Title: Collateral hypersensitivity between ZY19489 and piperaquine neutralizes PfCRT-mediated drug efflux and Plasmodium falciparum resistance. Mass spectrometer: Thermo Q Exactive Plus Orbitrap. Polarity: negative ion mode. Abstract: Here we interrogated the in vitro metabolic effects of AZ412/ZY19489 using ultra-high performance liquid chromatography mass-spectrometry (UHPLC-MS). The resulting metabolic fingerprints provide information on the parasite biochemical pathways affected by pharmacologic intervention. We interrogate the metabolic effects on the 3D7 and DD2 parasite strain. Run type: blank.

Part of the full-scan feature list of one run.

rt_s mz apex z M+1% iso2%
840 703.353 1.1e5 - - -
840 633.842 1.1e5 - - -
840 855.409 9.2e4 - - -
840 832.003 7.4e4 - - -
840 462.862 6.7e4 - - -
840 827.879 6.7e4 2 65 -
840 978.775 6.5e4 - - -
840 974.270 5.1e4 - - -
841 951.904 1.1e5 - - -
841 186.936 8.3e4 - - -
841 615.370 8.0e4 2 70 -
841 679.997 7.0e4 - - -
841 362.900 6.6e4 - - -
841 201.413 5.6e4 - - -
841 630.841 5.3e4 - - -
841 729.306 1.0e5 - - -
841 477.339 9.6e4 - - -
841 465.359 9.1e4 - - -
841 401.838 6.8e4 - - -
841 905.271 6.2e4 - - -
841 927.338 5.5e4 - - -
842 199.957 4.7e5 - - -
842 159.067 4.4e5 1 10 -
842 174.934 2.4e5 - - -
842 526.866 1.6e5 - - -
842 526.869 1.1e5 - - -
842 709.840 9.5e4 - - -
842 350.856 7.7e4 - - -
842 275.883 6.8e4 - - -
842 743.388 5.3e4 - - -
843 174.941 2.8e5 - - -
843 755.762 2.0e5 - - -
843 553.341 1.6e5 - - -
843 384.904 1.2e5 - - -
843 565.321 1.0e5 - - -
843 350.991 9.5e4 - - -
843 156.950 8.7e4 - - -
843 706.844 5.7e4 - - -
843 625.859 1.4e5 - - -
843 156.944 1.1e5 - - -
843 383.908 7.7e4 - - -
844 214.969 5.3e5 - - -
844 205.072 8.5e4 - - -
844 579.798 3.2e5 - - -
844 202.949 1.0e5 - - -
845 189.077 1.6e5 - - -
845 174.894 1.3e5 - - -
845 239.130 7.3e4 - - -
845 258.959 5.4e4 - - -
845 175.020 8.5e4 - - -
845 272.975 7.3e4 - - -
846 174.934 1.4e5 - - -
846 258.976 5.2e4 - - -
848 246.956 9.8e4 - - -
848 245.960 5.3e4 - - -
850 288.968 1.7e5 - - -
850 174.981 1.5e5 - - -
850 177.040 5.2e4 - - -
851 201.077 4.4e5 1 10 -
851 136.077 1.8e5 - - -
851 191.020 1.2e5 - - -
851 174.971 7.4e4 - - -
851 381.073 1.3e5 - - -
851 287.971 1.3e5 - - -
851 244.961 9.0e4 - - -
851 174.894 8.1e4 - - -
851 198.992 5.1e4 - - -
852 299.235 7.8e4 - - -
854 187.061 8.2e4 - - -
854 350.913 5.1e4 - - -
855 174.933 1.3e5 - - -
855 174.894 6.9e4 - - -
856 174.961 2.6e5 - - -
856 448.889 2.0e5 - - -
856 196.924 9.4e4 - - -
856 199.062 7.0e4 - - -
856 184.974 6.4e4 - - -
857 112.041 6.8e4 - - -
857 274.921 6.2e4 - - -
857 140.967 5.5e4 - - -
858 163.040 4.3e5 1 10 6
858 205.072 5.8e4 - - -
858 203.057 1.6e5 - - -
859 149.025 5.4e4 - - -
860 174.981 8.7e4 - - -
860 174.974 8.7e4 - - -
861 160.936 1.9e5 - - -
861 215.093 1.1e5 - - -
863 196.939 5.8e5 - - -
863 279.107 1.7e5 1 11 -
863 256.960 1.6e5 - - -
863 278.111 9.0e4 - - -
863 153.056 7.8e4 - - -
863 313.130 5.8e4 - - -
863 315.851 5.3e4 - - -
863 174.114 5.3e4 - - -
865 174.974 5.5e4 - - -
865 156.067 8.6e4 - - -
866 260.151 1.3e5 1 13 -
866 174.961 1.1e5 - - -
